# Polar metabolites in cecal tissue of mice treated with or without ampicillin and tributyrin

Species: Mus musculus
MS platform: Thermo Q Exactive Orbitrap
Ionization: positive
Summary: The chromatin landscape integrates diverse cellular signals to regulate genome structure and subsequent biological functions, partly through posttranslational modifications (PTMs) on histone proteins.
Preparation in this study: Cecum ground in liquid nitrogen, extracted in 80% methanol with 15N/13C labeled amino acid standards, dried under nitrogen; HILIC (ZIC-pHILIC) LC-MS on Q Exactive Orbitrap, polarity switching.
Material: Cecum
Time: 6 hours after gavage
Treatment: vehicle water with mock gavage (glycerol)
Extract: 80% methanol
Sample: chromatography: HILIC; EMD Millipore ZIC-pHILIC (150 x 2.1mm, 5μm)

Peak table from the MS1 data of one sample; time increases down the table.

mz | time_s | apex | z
169.086 | 149 | 9.8e4 | -
312.253 | 149 | 9.5e4 | -
151.112 | 149 | 9.3e4 | -
171.149 | 149 | 8.8e4 | -
336.202 | 149 | 8.4e4 | -
187.144 | 149 | 8.4e4 | -
181.122 | 149 | 8.1e4 | -
111.080 | 149 | 7.1e4 | -
201.112 | 149 | 7.1e4 | -
137.096 | 149 | 6.9e4 | -
154.134 | 149 | 6.4e4 | -
153.091 | 149 | 6.3e4 | -
337.237 | 149 | 6.0e4 | -
189.112 | 149 | 6.0e4 | -
283.154 | 149 | 5.5e4 | -
180.102 | 149 | 5.5e4 | -
324.202 | 149 | 5.4e4 | -
254.159 | 149 | 5.2e4 | -
246.170 | 149 | 4.8e4 | -
226.165 | 149 | 4.6e4 | -
139.075 | 149 | 4.5e4 | -
183.138 | 149 | 4.4e4 | -
165.127 | 149 | 4.3e4 | -
131.070 | 149 | 4.0e4 | -
319.227 | 149 | 3.9e4 | -
125.060 | 149 | 3.8e4 | -
161.132 | 149 | 3.8e4 | -
133.101 | 149 | 3.8e4 | -
193.122 | 149 | 3.7e4 | -
237.148 | 149 | 3.6e4 | -
772.548 | 150 | 5.7e5 | -
721.556 | 150 | 5.0e5 | -
852.609 | 150 | 3.8e5 | -
852.683 | 150 | 3.3e5 | 1
861.546 | 150 | 3.3e5 | -
861.615 | 150 | 1.7e5 | -
293.211 | 151 | 1.8e5 | 1
278.160 | 151 | 1.1e5 | -
122.096 | 151 | 1.1e5 | -
328.248 | 151 | 9.0e4 | -
275.201 | 151 | 7.5e4 | -
221.175 | 151 | 4.7e4 | -
131.107 | 151 | 4.7e4 | -
370.257 | 151 | 4.0e4 | -
204.123 | 151 | 3.7e4 | -
827.667 | 151 | 3.2e5 | -
825.653 | 151 | 3.1e5 | -
630.553 | 151 | 2.4e5 | -
868.677 | 151 | 2.3e5 | -
692.522 | 151 | 2.2e5 | -
843.593 | 151 | 1.9e5 | -
702.471 | 151 | 1.8e5 | -
229.191 | 153 | 1.5e5 | -
210.170 | 153 | 1.1e5 | -
253.144 | 153 | 1.1e5 | -
117.091 | 153 | 1.0e5 | -
304.176 | 153 | 6.4e4 | -
59.049 | 153 | 6.0e4 | -
268.176 | 153 | 5.3e4 | -
267.180 | 153 | 4.3e4 | -
676.454 | 153 | 5.5e5 | -
859.532 | 153 | 4.7e5 | 1
846.548 | 153 | 4.0e5 | 1
863.562 | 153 | 3.7e5 | -
801.655 | 153 | 3.5e5 | -
597.487 | 153 | 2.5e5 | -
874.581 | 153 | 2.2e5 | -
540.330 | 153 | 2.0e5 | -
821.624 | 153 | 1.8e5 | -
216.196 | 155 | 3.5e5 | 1
165.112 | 155 | 1.7e5 | -
198.128 | 155 | 1.0e5 | -
360.061 | 155 | 9.8e4 | -
239.164 | 155 | 7.6e4 | -
224.165 | 155 | 7.1e4 | -
223.154 | 155 | 6.3e4 | -
315.253 | 155 | 5.8e4 | -
317.211 | 155 | 5.6e4 | -
182.139 | 155 | 5.6e4 | -
140.118 | 155 | 5.2e4 | -
290.142 | 155 | 4.6e4 | -
367.284 | 155 | 4.6e4 | -
221.154 | 155 | 4.5e4 | -
243.123 | 155 | 4.3e4 | -
318.300 | 155 | 4.3e4 | -
127.075 | 155 | 4.2e4 | -
261.133 | 155 | 4.2e4 | -
214.144 | 155 | 4.2e4 | -
356.279 | 155 | 3.6e4 | -
198.185 | 155 | 3.6e4 | -
835.535 | 155 | 5.7e5 | -
577.519 | 155 | 4.8e5 | -
664.454 | 155 | 4.6e5 | -
843.664 | 155 | 4.3e5 | -
870.694 | 155 | 3.3e5 | -
862.547 | 155 | 3.0e5 | -
584.356 | 155 | 2.1e5 | -
825.582 | 155 | 2.0e5 | -
272.186 | 157 | 1.7e5 | -
255.159 | 157 | 1.5e5 | -
369.384 | 157 | 1.1e5 | 1
257.175 | 157 | 5.9e4 | -
203.139 | 157 | 5.3e4 | -
210.134 | 157 | 5.2e4 | -
330.212 | 157 | 5.0e4 | -
371.227 | 157 | 5.0e4 | -
169.122 | 157 | 4.7e4 | -
234.170 | 157 | 4.6e4 | -
286.310 | 157 | 4.1e4 | -
182.058 | 157 | 4.0e4 | -
276.181 | 157 | 3.7e4 | -
259.154 | 157 | 3.6e4 | -
602.522 | 157 | 3.8e5 | -
855.575 | 157 | 2.3e5 | -
770.501 | 157 | 1.5e5 | -
172.133 | 158 | 5.2e5 | 1
344.243 | 158 | 2.0e5 | 1
190.144 | 158 | 1.1e5 | -
253.165 | 158 | 1.1e5 | -
186.149 | 158 | 7.6e4 | -
112.087 | 158 | 5.3e4 | -
241.143 | 158 | 5.2e4 | -
200.128 | 158 | 5.1e4 | -
263.082 | 158 | 4.8e4 | -
278.175 | 158 | 4.1e4 | -
109.065 | 158 | 3.9e4 | -
314.181 | 158 | 3.8e4 | -
605.549 | 159 | 3.9e5 | -
715.574 | 159 | 2.4e5 | -
762.529 | 159 | 2.2e5 | -
677.458 | 159 | 1.7e5 | -
309.206 | 160 | 3.2e5 | 1
274.274 | 160 | 2.9e5 | 1
253.155 | 160 | 2.5e5 | -
184.073 | 160 | 2.2e5 | -
327.201 | 160 | 2.1e5 | 1
291.195 | 160 | 1.7e5 | 1
158.118 | 160 | 1.2e5 | -
276.196 | 160 | 1.1e5 | -
269.211 | 160 | 8.6e4 | -
217.143 | 160 | 8.4e4 | -
128.107 | 160 | 6.5e4 | -
146.980 | 160 | 6.4e4 | -
143.107 | 160 | 5.6e4 | -
257.222 | 160 | 5.6e4 | -
385.379 | 160 | 4.5e4 | -
223.133 | 160 | 4.1e4 | -
262.201 | 160 | 3.7e4 | -
691.569 | 161 | 4.4e5 | -
853.562 | 161 | 2.9e5 | -
664.418 | 161 | 1.3e5 | -
219.113 | 162 | 4.0e5 | 1
290.269 | 162 | 3.7e5 | 1
209.138 | 162 | 1.7e5 | -
244.100 | 162 | 1.4e5 | -
149.023 | 162 | 1.0e5 | -
202.086 | 162 | 9.1e4 | -
238.093 | 162 | 8.0e4 | -
243.159 | 162 | 7.7e4 | -
179.128 | 162 | 6.9e4 | -
85.065 | 162 | 4.5e4 | -
204.160 | 162 | 3.7e4 | -
339.253 | 162 | 3.7e4 | -
260.186 | 162 | 3.7e4 | -
636.423 | 162 | 4.2e5 | -
829.681 | 162 | 3.9e5 | 1
733.611 | 162 | 3.8e5 | -
674.438 | 162 | 3.3e5 | -
503.377 | 162 | 1.8e5 | -
276.138 | 164 | 2.3e5 | -
223.097 | 164 | 7.3e4 | -
243.207 | 164 | 4.7e4 | -
270.155 | 164 | 4.3e4 | -
89.079 | 164 | 3.8e4 | -
718.594 | 164 | 3.1e5 | -
648.423 | 164 | 1.5e5 | -
554.287 | 164 | 1.3e5 | -
867.666 | 164 | 8.9e4 | -
186.113 | 166 | 3.0e5 | -
258.279 | 166 | 2.6e5 | 1
74.060 | 166 | 1.5e5 | -
199.108 | 166 | 7.6e4 | -
188.165 | 166 | 5.3e4 | -
150.113 | 166 | 4.9e4 | -
225.149 | 166 | 4.2e4 | -
163.039 | 166 | 4.0e4 | -
530.288 | 166 | 3.2e5 | -
717.555 | 166 | 2.3e5 | -
456.405 | 166 | 2.2e5 | -
637.426 | 166 | 1.6e5 | -
620.392 | 166 | 1.6e5 | -
801.583 | 166 | 1.1e5 | -
802.629 | 166 | 1.0e5 | -
185.129 | 168 | 5.6e5 | 1
196.097 | 168 | 3.0e5 | -
143.082 | 168 | 1.9e5 | -
300.290 | 168 | 1.8e5 | 1
304.158 | 168 | 1.7e5 | -
311.222 | 168 | 1.4e5 | -
246.243 | 168 | 1.3e5 | -
167.107 | 168 | 1.3e5 | -
260.132 | 168 | 1.2e5 | -
185.117 | 168 | 9.8e4 | -
134.063 | 168 | 8.9e4 | -
210.087 | 168 | 8.7e4 | -
64.016 | 168 | 7.5e4 | -
189.148 | 168 | 5.9e4 | -
171.138 | 168 | 5.0e4 | -
313.176 | 168 | 4.6e4 | -
116.107 | 168 | 4.1e4 | -
156.138 | 168 | 4.0e4 | -
125.107 | 168 | 4.0e4 | -
264.139 | 168 | 3.9e4 | -
157.097 | 168 | 3.6e4 | -
606.449 | 168 | 4.7e5 | -
173.129 | 169 | 5.5e5 | -
174.149 | 169 | 1.7e5 | -
346.259 | 169 | 1.7e5 | -
272.258 | 169 | 1.6e5 | -
262.238 | 169 | 1.3e5 | -
139.112 | 169 | 1.1e5 | -
122.027 | 169 | 1.0e5 | -
238.165 | 169 | 8.4e4 | -
272.222 | 169 | 8.4e4 | -
296.170 | 169 | 7.9e4 | -
165.112 | 169 | 7.8e4 | -
175.096 | 169 | 5.6e4 | -
427.389 | 169 | 4.9e4 | -
720.575 | 170 | 4.0e5 | -
177.112 | 171 | 3.2e5 | -
396.311 | 171 | 3.2e5 | -
386.326 | 171 | 2.7e5 | -
199.149 | 171 | 2.4e5 | -
72.976 | 171 | 2.4e5 | -
371.327 | 171 | 2.1e5 | 1
414.358 | 171 | 2.0e5 | 1
422.326 | 171 | 1.9e5 | -
399.358 | 171 | 1.3e5 | -
276.127 | 171 | 1.1e5 | -
293.161 | 171 | 8.7e4 | -
321.227 | 171 | 8.7e4 | -
234.170 | 171 | 8.6e4 | -
298.186 | 171 | 8.4e4 | -
247.058 | 171 | 7.7e4 | -
412.342 | 171 | 7.1e4 | -
130.123 | 171 | 6.6e4 | -
279.144 | 171 | 6.5e4 | -
85.028 | 171 | 5.3e4 | -
270.206 | 171 | 4.5e4 | -
184.170 | 171 | 4.2e4 | -
248.150 | 171 | 4.1e4 | -
572.370 | 171 | 5.8e5 | -
504.308 | 171 | 5.8e5 | -
550.278 | 171 | 4.8e5 | -
536.371 | 171 | 3.9e5 | -
564.438 | 171 | 2.6e5 | -
464.386 | 171 | 2.5e5 | -
452.277 | 171 | 2.4e5 | -
536.407 | 171 | 1.9e5 | -
226.180 | 173 | 5.7e5 | -
344.280 | 173 | 4.2e5 | 1
343.295 | 173 | 4.1e5 | -
258.243 | 173 | 3.9e5 | 1
208.154 | 173 | 3.1e5 | -
288.217 | 173 | 2.8e5 | -
247.167 | 173 | 2.8e5 | -
299.149 | 173 | 2.5e5 | -
222.053 | 173 | 2.0e5 | -
282.137 | 173 | 1.9e5 | -
316.248 | 173 | 1.9e5 | -
126.022 | 173 | 1.8e5 | -
230.175 | 173 | 1.8e5 | -
302.196 | 173 | 1.8e5 | -
348.274 | 173 | 1.7e5 | -
314.181 | 173 | 1.7e5 | -
172.097 | 173 | 1.7e5 | -
368.280 | 173 | 1.6e5 | -
416.337 | 173 | 1.6e5 | -
198.149 | 173 | 1.6e5 | -
236.095 | 173 | 1.4e5 | -
212.164 | 173 | 1.4e5 | -
107.070 | 173 | 1.4e5 | -
388.306 | 173 | 1.3e5 | -
362.254 | 173 | 1.3e5 | -
314.232 | 173 | 1.3e5 | -
133.076 | 173 | 1.3e5 | -
414.322 | 173 | 1.2e5 | -
227.175 | 173 | 1.1e5 | -
235.118 | 173 | 1.0e5 | -
87.044 | 173 | 9.2e4 | -
384.274 | 173 | 9.0e4 | -
290.142 | 173 | 8.9e4 | -
174.113 | 173 | 8.9e4 | -
298.347 | 173 | 8.9e4 | -
218.085 | 173 | 8.3e4 | -
301.285 | 173 | 7.7e4 | -
234.134 | 173 | 7.6e4 | -
160.133 | 173 | 7.6e4 | -
165.076 | 173 | 7.2e4 | -
210.113 | 173 | 6.4e4 | -
358.259 | 173 | 6.3e4 | -
358.295 | 173 | 6.2e4 | -
274.201 | 173 | 6.2e4 | -
252.144 | 173 | 6.1e4 | -
280.176 | 173 | 6.0e4 | -
263.149 | 173 | 6.0e4 | -
216.063 | 173 | 5.4e4 | -
245.186 | 173 | 5.0e4 | -
138.091 | 173 | 5.0e4 | -
218.139 | 173 | 5.0e4 | -
159.113 | 173 | 4.9e4 | -
316.176 | 173 | 4.4e4 | -
216.123 | 173 | 4.4e4 | -
274.165 | 173 | 4.3e4 | -
231.123 | 173 | 4.2e4 | -
408.311 | 173 | 4.2e4 | -
228.160 | 173 | 4.2e4 | -
208.133 | 173 | 4.1e4 | -
232.154 | 173 | 4.0e4 | -
199.097 | 173 | 4.0e4 | -
169.134 | 173 | 3.9e4 | -
155.118 | 173 | 3.7e4 | -
610.371 | 173 | 5.9e5 | -
538.422 | 173 | 5.6e5 | -
652.418 | 173 | 5.3e5 | 1
601.334 | 173 | 4.4e5 | -
446.260 | 173 | 4.0e5 | -
680.448 | 173 | 3.5e5 | -
636.386 | 173 | 2.8e5 | -
534.314 | 173 | 2.7e5 | -
560.335 | 173 | 2.2e5 | -
202.180 | 175 | 5.9e5 | 1
124.087 | 175 | 4.2e5 | -
326.378 | 175 | 2.4e5 | 1
206.139 | 175 | 2.1e5 | -
216.159 | 175 | 1.7e5 | -
192.069 | 175 | 1.3e5 | -
148.097 | 175 | 1.1e5 | -
332.243 | 175 | 1.1e5 | -
360.362 | 175 | 1.0e5 | -
245.138 | 175 | 1.0e5 | -
228.123 | 175 | 1.0e5 | -
256.166 | 175 | 7.1e4 | -
353.174 | 175 | 6.7e4 | -
318.300 | 175 | 6.5e4 | -
184.133 | 175 | 6.3e4 | -
286.201 | 175 | 6.0e4 | -
258.170 | 175 | 5.5e4 | -
168.102 | 175 | 5.2e4 | -
187.096 | 175 | 5.2e4 | -
306.181 | 175 | 5.0e4 | -
154.086 | 175 | 4.7e4 | -
145.097 | 175 | 4.7e4 | -
308.091 | 175 | 3.9e4 | -
81.045 | 175 | 3.7e4 | -
478.329 | 175 | 4.2e5 | -
692.342 | 175 | 4.1e5 | -
550.422 | 175 | 3.9e5 | -
604.537 | 175 | 3.7e5 | -
759.633 | 175 | 2.5e5 | -
816.570 | 175 | 2.0e5 | -
125.071 | 176 | 2.9e5 | -
142.086 | 176 | 7.1e4 | -
102.055 | 176 | 6.4e4 | -
202.107 | 176 | 5.8e4 | -
214.253 | 176 | 5.1e4 | -
831.694 | 177 | 5.5e5 | 1
594.485 | 177 | 4.1e5 | -
799.669 | 177 | 3.4e5 | -
839.634 | 177 | 2.6e5 | 1
707.540 | 177 | 2.4e5 | -
728.558 | 177 | 2.3e5 | -
605.550 | 177 | 2.3e5 | -
720.549 | 177 | 2.2e5 | -
783.605 | 177 | 2.2e5 | -
772.620 | 177 | 2.1e5 | -
796.620 | 177 | 2.0e5 | -
781.592 | 177 | 2.0e5 | -
629.550 | 177 | 1.8e5 | -
767.576 | 177 | 1.8e5 | -
655.335 | 177 | 1.6e5 | -
737.579 | 177 | 1.4e5 | -
332.331 | 178 | 2.7e5 | 1
241.204 | 178 | 2.3e5 | 2
188.128 | 178 | 1.1e5 | -
397.415 | 178 | 6.3e4 | 1
150.058 | 178 | 6.2e4 | -
198.112 | 178 | 5.0e4 | -
161.092 | 178 | 3.9e4 | -
779.577 | 179 | 2.1e5 | -
754.537 | 179 | 1.7e5 | 1
826.666 | 179 | 1.5e5 | -
651.534 | 179 | 1.4e5 | -
805.556 | 179 | 1.1e5 | -
866.661 | 179 | 9.4e4 | -
298.097 | 180 | 2.2e5 | -
170.118 | 180 | 1.5e5 | -
58.065 | 180 | 3.6e4 | -
686.573 | 180 | 3.7e5 | -
771.572 | 180 | 3.6e5 | -
